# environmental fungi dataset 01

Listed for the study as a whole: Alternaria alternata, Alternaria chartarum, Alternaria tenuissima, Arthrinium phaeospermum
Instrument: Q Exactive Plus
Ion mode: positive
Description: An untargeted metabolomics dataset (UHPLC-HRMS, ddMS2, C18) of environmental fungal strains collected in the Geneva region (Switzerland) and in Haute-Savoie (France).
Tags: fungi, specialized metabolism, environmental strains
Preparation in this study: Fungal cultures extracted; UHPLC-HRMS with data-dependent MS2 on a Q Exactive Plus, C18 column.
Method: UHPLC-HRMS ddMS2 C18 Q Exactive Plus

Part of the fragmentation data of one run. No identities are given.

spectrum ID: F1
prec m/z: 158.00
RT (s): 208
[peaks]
78.998  16
97.008  50
102.092  4
106.992  30
125.003  100
139.018  5
END

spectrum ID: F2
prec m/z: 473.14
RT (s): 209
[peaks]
65.039  4
121.029  8
149.024  64
193.050  22
274.837  2
341.064  8
359.077  4
385.092  24
429.118  25
473.145  100
END

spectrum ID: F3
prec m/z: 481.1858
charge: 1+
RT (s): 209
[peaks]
67.055  13
95.050  16
151.039  15
191.070  41
233.081  100
481.186  61
END

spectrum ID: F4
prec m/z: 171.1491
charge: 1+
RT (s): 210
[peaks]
53.940  3
55.055  11
69.071  6
72.045  56
83.086  17
89.072  63
97.008  8
120.024  2
126.956  5
130.008  4
144.966  3
148.018  7
171.149  100
END

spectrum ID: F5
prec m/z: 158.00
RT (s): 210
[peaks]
78.998  14
97.008  50
102.092  3
106.992  28
125.003  100
139.018  5
END

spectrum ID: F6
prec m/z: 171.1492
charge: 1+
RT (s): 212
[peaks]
55.055  12
67.016  3
69.071  6
72.045  59
83.086  18
88.953  2
89.072  58
97.008  5
120.024  3
126.956  4
130.008  4
144.966  4
148.019  8
171.149  100
END

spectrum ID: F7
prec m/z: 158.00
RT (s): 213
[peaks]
78.998  14
97.008  49
106.992  26
125.003  100
139.018  5
END

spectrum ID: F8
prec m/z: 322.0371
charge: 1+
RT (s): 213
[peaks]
91.057  1
242.052  2
250.017  1
251.024  3
267.000  1
270.049  1
278.015  1
279.020  6
290.011  1
299.062  13
302.294  1
306.010  1
307.014  21
322.038  100
END

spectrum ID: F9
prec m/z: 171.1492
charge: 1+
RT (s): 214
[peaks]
53.940  2
55.055  11
67.016  2
69.071  5
72.045  57
83.086  17
89.072  58
97.008  7
120.024  3
126.956  3
130.008  2
144.966  3
148.019  9
171.149  100
END

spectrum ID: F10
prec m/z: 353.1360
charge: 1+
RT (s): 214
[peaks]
56.604  1
67.566  1
67.576  2
89.171  1
97.482  1
299.628  1
309.146  21
353.136  100
END

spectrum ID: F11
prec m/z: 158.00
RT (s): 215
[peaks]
78.998  14
97.008  50
102.092  3
106.992  27
125.003  100
139.018  5
148.019  3
END

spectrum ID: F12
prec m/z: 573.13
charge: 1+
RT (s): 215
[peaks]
227.071  24
255.065  25
261.031  6
270.089  100
304.049  16
573.130  3
END

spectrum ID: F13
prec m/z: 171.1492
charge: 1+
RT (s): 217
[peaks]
55.055  12
67.085  3
69.071  4
72.045  64
83.086  16
89.072  63
97.008  7
120.024  3
126.955  4
130.008  5
148.019  9
171.149  100
END

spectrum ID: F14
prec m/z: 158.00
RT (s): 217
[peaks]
78.998  15
97.008  50
106.992  28
125.003  100
139.018  5
148.019  3
END

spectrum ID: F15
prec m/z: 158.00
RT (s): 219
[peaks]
78.998  16
97.008  48
106.992  29
125.003  100
139.018  5
148.019  3
END

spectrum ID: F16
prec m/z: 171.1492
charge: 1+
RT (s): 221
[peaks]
53.940  3
55.055  8
67.016  3
69.071  3
72.045  55
83.086  13
89.072  58
97.008  5
126.956  3
144.966  2
148.019  8
171.149  100
END

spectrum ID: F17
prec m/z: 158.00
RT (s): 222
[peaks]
78.998  16
97.008  49
106.992  29
125.003  100
139.018  4
148.019  4
END

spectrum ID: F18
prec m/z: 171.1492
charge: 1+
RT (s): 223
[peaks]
55.055  9
69.071  4
72.045  56
83.086  14
88.953  3
89.072  65
97.008  5
120.024  3
126.956  3
130.008  4
148.019  7
171.149  100
END

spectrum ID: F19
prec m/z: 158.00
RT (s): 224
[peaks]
78.998  15
97.008  49
106.992  30
125.003  100
139.018  4
148.019  3
END

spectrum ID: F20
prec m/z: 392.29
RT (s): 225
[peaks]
57.071  12
71.086  18
72.090  4
121.029  4
149.023  100
150.027  49
167.034  13
168.038  8
280.164  4
END

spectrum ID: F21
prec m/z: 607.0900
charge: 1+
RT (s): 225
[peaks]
261.032  28
289.026  21
304.050  100
END

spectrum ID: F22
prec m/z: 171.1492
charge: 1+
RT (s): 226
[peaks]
53.940  2
55.055  11
69.071  4
72.045  52
83.086  14
89.072  58
97.008  6
120.024  3
126.956  3
130.008  4
144.966  4
148.019  8
171.149  100
END

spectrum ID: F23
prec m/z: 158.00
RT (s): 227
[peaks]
78.998  15
97.008  49
106.992  28
125.003  100
139.018  4
148.019  4
END

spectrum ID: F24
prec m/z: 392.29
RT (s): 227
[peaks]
57.071  11
71.086  19
72.090  4
121.029  5
149.023  100
150.027  54
167.034  16
168.037  6
280.164  4
315.086  8
END

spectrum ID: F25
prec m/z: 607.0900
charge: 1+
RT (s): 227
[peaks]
261.032  29
289.026  20
304.050  100
END

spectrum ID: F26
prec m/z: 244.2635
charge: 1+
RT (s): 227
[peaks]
57.071  12
62.061  14
70.100  1
71.086  9
85.102  4
129.923  1
233.900  1
244.264  100
END

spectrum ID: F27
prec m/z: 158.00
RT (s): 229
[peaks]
78.998  14
97.008  48
106.992  26
125.003  100
139.018  4
148.018  4
END

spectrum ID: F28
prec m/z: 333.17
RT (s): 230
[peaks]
69.071  76
149.096  30
161.060  67
173.096  14
175.076  16
177.091  51
191.107  21
203.070  34
219.102  25
231.138  100
273.149  100
297.149  19
315.159  83
333.172  30
END

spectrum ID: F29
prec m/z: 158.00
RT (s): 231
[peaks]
78.998  16
97.008  50
106.992  27
125.003  100
139.018  4
148.019  4
158.003  3
END

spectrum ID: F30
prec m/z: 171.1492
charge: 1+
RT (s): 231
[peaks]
55.055  10
69.071  5
72.045  58
83.086  15
88.953  2
89.072  57
97.008  7
126.956  3
130.008  3
144.966  3
147.964  3
148.019  9
171.149  100
END

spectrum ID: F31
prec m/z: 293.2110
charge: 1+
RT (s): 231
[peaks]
55.055  21
67.055  24
69.071  27
79.055  34
81.071  21
91.055  21
93.070  32
95.050  24
107.050  73
163.112  76
229.195  27
257.190  19
275.201  100
293.211  50
END

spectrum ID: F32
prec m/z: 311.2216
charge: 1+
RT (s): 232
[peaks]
55.055  22
67.055  26
71.086  35
83.086  28
93.070  23
95.086  47
99.081  30
111.081  21
133.101  26
155.107  42
175.097  26
257.189  27
275.201  70
293.212  100
END

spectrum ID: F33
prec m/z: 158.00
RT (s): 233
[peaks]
78.998  14
97.008  49
106.992  28
125.003  100
139.018  5
148.019  3
END

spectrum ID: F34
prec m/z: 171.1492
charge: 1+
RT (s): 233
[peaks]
55.055  12
69.071  4
72.045  53
83.086  15
88.953  3
89.072  59
97.008  5
120.024  2
126.956  3
130.008  2
144.966  3
148.019  7
171.149  100
END

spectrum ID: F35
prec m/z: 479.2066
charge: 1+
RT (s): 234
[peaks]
65.039  9
67.055  61
95.050  100
367.157  3
461.197  4
479.207  44
END

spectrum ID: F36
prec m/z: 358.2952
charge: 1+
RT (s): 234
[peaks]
67.055  26
81.071  3
85.066  11
95.050  9
113.060  51
131.071  100
165.164  5
277.216  15
END

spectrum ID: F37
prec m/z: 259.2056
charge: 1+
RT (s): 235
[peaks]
69.071  6
79.055  7
91.055  16
97.065  7
105.070  100
119.086  8
131.086  10
145.101  6
157.101  6
161.133  14
171.117  9
175.148  54
241.195  31
259.206  68
END

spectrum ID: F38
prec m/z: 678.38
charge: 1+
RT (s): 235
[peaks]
55.935  14
184.989  51
203.000  46
249.021  21
278.024  100
296.035  12
297.042  29
314.044  39
315.052  27
330.127  23
331.136  20
349.146  18
496.211  24
678.379  65
END

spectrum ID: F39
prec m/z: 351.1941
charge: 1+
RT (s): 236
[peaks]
56.966  16
77.026  4
81.070  5
140.985  6
155.001  6
169.018  19
185.049  21
187.028  18
203.059  19
205.038  6
250.003  4
315.162  7
333.174  39
351.190  100
END

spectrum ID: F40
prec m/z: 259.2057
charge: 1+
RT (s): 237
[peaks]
79.055  8
91.055  16
97.065  6
105.070  100
117.070  6
119.086  7
131.086  9
145.101  6
161.133  12
171.117  8
175.148  53
215.179  5
241.195  29
259.206  67
END

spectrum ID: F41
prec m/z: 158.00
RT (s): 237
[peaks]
78.998  15
97.008  50
102.092  3
106.992  27
125.003  100
139.018  4
148.019  3
END

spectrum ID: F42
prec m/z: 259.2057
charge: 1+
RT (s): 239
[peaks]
57.071  7
67.055  6
79.055  5
91.055  14
97.065  5
105.070  100
117.070  5
119.086  7
131.086  7
161.133  14
171.117  12
175.148  46
241.195  28
259.206  54
END

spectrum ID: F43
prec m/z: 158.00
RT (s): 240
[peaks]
78.998  17
97.008  50
102.092  3
106.992  28
125.003  100
139.018  4
148.019  3
158.003  3
END

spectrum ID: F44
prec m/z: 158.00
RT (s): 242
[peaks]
78.998  15
97.008  50
106.992  29
125.003  100
139.018  5
148.018  3
END

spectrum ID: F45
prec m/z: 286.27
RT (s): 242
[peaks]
57.071  6
58.066  5
86.061  15
100.076  15
268.264  100
286.274  66
END

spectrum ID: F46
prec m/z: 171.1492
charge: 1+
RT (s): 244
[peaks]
55.055  10
72.045  56
83.086  16
89.072  61
93.058  3
94.061  3
97.008  5
126.956  3
130.008  3
144.966  3
148.018  8
171.149  100
END

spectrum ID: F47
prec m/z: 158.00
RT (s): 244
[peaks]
78.998  15
97.008  51
106.992  28
125.003  100
139.018  5
148.018  3
END

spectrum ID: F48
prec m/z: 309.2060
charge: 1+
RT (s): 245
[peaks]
71.086  64
79.055  14
95.050  15
95.086  15
99.081  91
123.081  20
151.112  34
175.112  52
177.091  16
179.107  20
193.122  96
245.190  29
273.184  26
291.196  100
END

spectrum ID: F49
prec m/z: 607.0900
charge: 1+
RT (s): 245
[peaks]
261.031  31
289.026  22
304.050  100
END

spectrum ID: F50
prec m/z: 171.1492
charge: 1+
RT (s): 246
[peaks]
55.055  11
69.071  4
72.045  55
79.055  3
83.086  14
89.072  59
97.008  5
97.102  3
107.086  2
126.955  3
130.008  3
144.966  3
148.018  7
171.149  100
END

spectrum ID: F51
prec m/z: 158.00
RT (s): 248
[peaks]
78.998  13
97.008  46
106.992  26
125.003  100
139.018  4
148.019  4
END

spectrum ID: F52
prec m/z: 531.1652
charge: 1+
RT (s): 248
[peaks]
95.050  10
181.065  3
227.071  6
254.057  6
255.065  29
256.073  11
271.061  6
282.053  6
283.060  27
299.056  9
300.063  34
301.072  7
463.104  3
531.166  100
END

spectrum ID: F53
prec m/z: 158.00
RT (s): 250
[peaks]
78.998  15
97.008  49
106.992  29
125.003  100
139.018  4
148.018  3
END

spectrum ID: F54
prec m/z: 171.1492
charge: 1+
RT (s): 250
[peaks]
53.940  3
55.055  10
67.015  2
69.071  3
72.045  55
83.086  15
89.072  61
97.008  5
126.956  2
130.008  3
144.966  4
148.018  8
171.149  100
END

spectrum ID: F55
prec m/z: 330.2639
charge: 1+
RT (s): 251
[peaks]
67.055  22
69.071  14
79.055  15
81.071  26
83.086  6
91.055  10
93.070  13
95.086  22
105.070  9
135.117  6
165.128  24
259.206  15
277.216  100
295.227  17
END

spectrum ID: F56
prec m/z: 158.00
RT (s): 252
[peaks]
78.998  15
97.008  50
106.992  27
125.003  100
139.019  4
148.018  4
END

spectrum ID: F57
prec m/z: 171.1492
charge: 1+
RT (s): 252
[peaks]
55.055  11
67.085  2
69.071  4
72.045  61
83.086  16
89.072  67
93.058  3
97.008  6
126.956  3
130.008  3
144.966  3
148.019  5
171.149  100
END

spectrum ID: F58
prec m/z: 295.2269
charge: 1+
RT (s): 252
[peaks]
55.055  9
67.055  21
69.071  13
79.055  9
81.071  26
83.086  12
91.055  9
93.070  12
95.050  10
95.086  16
165.128  35
259.206  16
277.216  100
295.227  34
END

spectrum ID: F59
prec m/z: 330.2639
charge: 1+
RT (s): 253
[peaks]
55.055  7
67.055  20
69.071  17
79.055  18
81.070  21
93.070  22
95.086  20
119.086  8
159.102  7
161.132  9
165.127  37
259.205  9
277.217  100
295.226  19
END

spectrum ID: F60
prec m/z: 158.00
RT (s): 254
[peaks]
78.998  15
97.008  47
102.092  3
106.992  28
125.003  100
139.018  5
END

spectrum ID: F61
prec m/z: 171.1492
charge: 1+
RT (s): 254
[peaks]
55.055  10
72.045  51
83.086  14
89.072  57
97.008  5
130.008  3
144.966  2
148.019  6
171.149  100
END

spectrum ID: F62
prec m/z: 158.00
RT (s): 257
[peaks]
78.998  14
97.008  48
106.992  27
125.003  100
139.018  5
148.019  3
END

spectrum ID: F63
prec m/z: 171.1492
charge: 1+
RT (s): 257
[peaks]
55.055  10
69.071  3
72.045  57
83.086  14
89.072  60
97.008  6
126.956  2
129.070  3
143.086  3
144.966  2
148.019  6
171.149  100
END

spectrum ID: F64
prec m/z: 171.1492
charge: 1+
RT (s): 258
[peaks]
55.055  9
69.071  3
72.045  56
83.086  13
89.072  61
97.008  4
126.956  3
144.966  3
148.019  6
171.149  100
END

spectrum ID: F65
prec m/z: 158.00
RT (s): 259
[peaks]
78.998  15
97.008  47
106.992  25
125.003  100
139.018  4
END

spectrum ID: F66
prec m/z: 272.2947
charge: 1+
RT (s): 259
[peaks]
57.071  10
62.061  11
71.086  5
85.102  3
272.295  100
END

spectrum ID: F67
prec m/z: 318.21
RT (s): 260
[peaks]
57.071  2
60.045  13
70.066  1
106.087  2
134.990  1
238.015  1
282.280  1
300.290  2
318.213  100
END

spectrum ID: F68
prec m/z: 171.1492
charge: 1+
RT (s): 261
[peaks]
55.055  10
69.071  4
72.045  55
83.086  12
89.072  62
97.008  5
126.956  2
148.019  6
171.149  100
END

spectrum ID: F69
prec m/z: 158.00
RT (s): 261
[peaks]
78.998  15
97.008  52
102.092  4
106.992  28
125.003  100
139.018  4
148.018  4
END

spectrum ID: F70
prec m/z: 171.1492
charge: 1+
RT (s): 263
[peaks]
55.055  9
69.071  3
72.045  60
83.086  16
88.953  2
89.072  56
94.061  2
97.008  5
126.955  2
130.008  3
148.018  5
171.149  100
END

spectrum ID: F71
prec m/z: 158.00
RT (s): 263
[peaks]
78.998  15
97.008  50
106.992  29
125.003  100
139.018  5
148.019  4
END

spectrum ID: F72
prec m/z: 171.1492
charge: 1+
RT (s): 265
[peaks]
55.055  10
69.071  3
72.045  61
83.086  16
89.072  62
94.061  3
97.008  5
130.008  3
148.018  5
171.149  100
END

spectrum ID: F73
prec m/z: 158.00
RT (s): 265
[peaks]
78.998  14
97.008  52
102.092  3
106.992  26
125.003  100
139.018  5
148.019  4
END

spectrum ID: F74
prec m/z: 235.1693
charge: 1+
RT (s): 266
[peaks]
57.071  18
123.044  1
165.055  7
167.056  1
179.107  10
217.195  1
235.169  100
END

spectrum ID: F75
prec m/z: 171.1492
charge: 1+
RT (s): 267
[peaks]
55.055  11
57.071  3
69.071  3
72.045  59
83.086  17
87.045  7
89.072  64
97.008  5
144.966  3
148.019  5
171.149  100
END

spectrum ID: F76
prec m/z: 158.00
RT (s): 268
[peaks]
78.998  15
97.008  49
102.092  3
106.992  29
125.003  100
139.018  4
148.019  3
END

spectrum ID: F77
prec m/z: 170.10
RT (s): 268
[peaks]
55.935  3
88.969  4
92.050  13
93.058  21
114.972  1
128.951  19
128.971  1
146.962  20
146.982  3
153.070  1
170.096  100
END

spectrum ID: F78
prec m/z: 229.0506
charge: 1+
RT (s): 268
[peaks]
59.003  4
66.088  22
66.091  7
80.092  4
179.159  4
211.109  4
229.051  100
END

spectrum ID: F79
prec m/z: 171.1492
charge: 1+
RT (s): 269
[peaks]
55.055  12
69.071  4
72.045  54
83.086  13
87.045  2
89.072  63
93.058  2
94.061  2
97.008  4
120.024  2
148.019  4
171.149  100
END

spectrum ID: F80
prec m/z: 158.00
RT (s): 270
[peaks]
78.998  16
97.008  50
102.092  4
106.992  27
125.003  100
139.019  5
148.019  3
END

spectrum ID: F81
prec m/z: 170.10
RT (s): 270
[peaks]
55.935  5
88.969  3
92.050  14
93.058  21
128.951  23
128.971  1
146.962  18
146.982  3
148.977  1
170.097  100
END

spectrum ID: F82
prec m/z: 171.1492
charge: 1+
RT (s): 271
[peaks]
55.055  9
69.071  3
72.045  55
83.086  16
87.045  2
89.072  56
94.061  2
97.008  4
120.024  2
148.019  5
171.149  100
END

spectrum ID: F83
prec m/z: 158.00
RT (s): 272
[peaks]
78.998  16
97.008  46
102.092  4
106.992  28
125.003  100
139.018  4
148.018  3
END

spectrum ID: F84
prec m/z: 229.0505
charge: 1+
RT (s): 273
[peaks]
57.071  3
66.062  22
78.055  3
81.071  3
88.076  4
192.248  3
229.051  100
END

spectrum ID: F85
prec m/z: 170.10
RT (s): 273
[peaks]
55.935  4
65.039  1
88.969  2
92.050  15
93.058  20
105.956  1
128.951  21
128.971  1
146.962  18
146.982  3
153.071  1
170.097  100
END

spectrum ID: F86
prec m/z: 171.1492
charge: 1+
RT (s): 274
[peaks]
55.055  9
72.045  61
83.086  16
89.072  64
97.008  4
148.019  5
171.149  100
END

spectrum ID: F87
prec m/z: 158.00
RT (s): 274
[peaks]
78.998  14
97.008  50
102.092  5
106.992  28
125.003  100
139.018  5
END

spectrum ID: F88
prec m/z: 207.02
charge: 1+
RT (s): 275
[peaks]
55.019  48
115.021  13
115.965  100
116.972  27
119.017  4
133.975  49
143.016  63
156.991  7
165.992  11
184.002  29
END

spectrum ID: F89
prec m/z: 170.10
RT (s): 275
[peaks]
55.935  5
65.039  1
88.969  3
92.050  15
93.058  20
114.972  2
128.951  21
128.971  1
146.961  18
146.981  2
153.070  1
170.097  100
END

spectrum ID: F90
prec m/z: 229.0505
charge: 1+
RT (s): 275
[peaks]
64.980  3
88.077  6
115.081  3
229.051  100
END

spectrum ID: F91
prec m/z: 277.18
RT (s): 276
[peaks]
57.071  18
179.107  11
219.138  3
235.169  48
277.180  100
END
